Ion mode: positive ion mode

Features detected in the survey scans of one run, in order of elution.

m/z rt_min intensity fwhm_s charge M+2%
129.984 16.89 1.3e1 5 - -
582.582 16.90 5.1e1 4 - -
588.533 16.90 3.8e1 4 - -
217.109 16.90 3.7e1 4 - -
524.511 16.90 3.2e1 5 - -
424.381 16.90 1.3e1 2 - -
517.341 16.90 1.0e1 4 - -
112.017 16.90 8.1e0 5 - -
582.593 16.90 4.5e1 4 - -
576.540 16.90 4.5e1 7 - -
533.472 16.90 2.0e1 6 - -
557.442 16.90 1.5e1 3 - -
470.459 16.90 1.4e1 5 - -
399.305 16.91 3.3e1 5 - -
537.512 16.91 3.2e1 8 - -
657.600 16.91 2.0e1 7 - -
380.335 16.91 1.4e1 5 - -
706.507 16.91 1.3e1 5 - -
674.640 16.92 3.9e1 11 - -
642.578 16.92 3.9e1 5 - -
183.194 16.92 1.3e1 7 - -
715.633 16.92 1.1e1 3 - -
574.529 16.93 3.5e1 4 - -
313.235 16.93 3.2e1 12 - -
721.574 16.93 2.4e1 4 - -
540.168 16.93 1.8e1 4 - -
493.448 16.93 1.7e1 6 - -
689.531 16.93 1.5e1 5 - -
576.551 16.94 4.5e1 4 - -
393.291 16.94 3.7e1 5 - -
112.087 16.94 2.7e1 13 - -
535.495 16.94 2.5e1 3 - -
627.540 16.94 2.4e1 3 - -
556.451 16.94 2.0e1 3 - -
558.497 16.94 1.8e1 4 - -
575.395 16.94 1.3e1 5 - -
733.750 16.94 1.1e1 5 - -
927.208 16.94 8.1e0 5 - -
662.648 16.95 4.1e1 10 - -
551.529 16.95 3.6e1 6 - -
660.637 16.95 3.6e1 3 - -
509.479 16.95 1.9e1 4 - -
542.446 16.95 1.3e1 3 - -
678.681 16.95 3.5e1 8 - -
551.172 16.95 3.1e1 5 - -
539.152 16.95 2.6e1 5 - -
664.475 16.95 2.4e1 4 - -
564.191 16.95 1.8e1 4 - -
527.534 16.95 1.7e1 7 - -
577.536 16.96 4.1e1 6 - -
146.980 16.96 3.2e1 3 - -
631.581 16.96 2.9e1 9 - -
136.021 16.96 1.5e1 16 - -
540.539 16.97 4.1e1 7 - -
539.518 16.97 2.8e1 4 - -
720.706 16.97 2.4e1 4 - -
732.713 16.97 1.9e1 5 - -
507.458 16.97 1.7e1 4 - -
336.313 16.97 1.6e1 4 - -
632.611 16.98 5.0e1 5 1 -
600.537 16.98 3.9e1 9 - -
553.549 16.98 3.1e1 4 - -
217.106 16.98 3.0e1 6 - -
341.269 16.98 2.1e1 4 - -
423.345 16.98 1.4e1 4 - -
593.566 16.99 3.4e1 7 - -
521.471 16.99 2.1e1 5 - -
402.292 16.99 1.2e1 5 - -
536.514 17.00 4.1e1 7 - -
603.540 17.00 4.1e1 9 - -
619.583 17.00 4.0e1 4 - -
686.631 17.00 3.4e1 4 - -
544.466 17.01 2.5e1 5 - -
414.284 17.01 2.3e1 4 - -
605.576 17.01 4.5e1 6 - -
656.592 17.01 4.2e1 6 - -
591.559 17.01 4.1e1 3 - -
617.572 17.01 3.6e1 3 - -
708.494 17.01 3.2e1 4 - -
273.166 17.01 2.7e1 9 - -
541.549 17.01 1.9e1 10 - -
149.934 17.01 1.2e1 4 - -
658.612 17.02 4.6e1 4 - -
443.335 17.02 3.3e1 5 - -
522.481 17.02 3.0e1 3 - -
619.430 17.02 1.9e1 4 - -
725.609 17.02 1.3e1 4 - -
602.556 17.03 4.7e1 7 - -
704.706 17.03 3.8e1 6 - -
958.550 17.03 1.7e1 2 - -
251.178 17.04 2.9e1 3 - -
591.421 17.04 1.6e1 5 - -
697.645 17.05 4.7e1 4 - -
146.983 17.05 4.5e1 17 - -
588.532 17.05 4.4e1 6 - -
560.515 17.05 3.4e1 3 - -
623.631 17.05 3.0e1 5 - -
103.956 17.05 2.3e1 3 - -
614.530 17.06 5.1e1 9 - -
954.599 17.06 4.3e1 5 - -
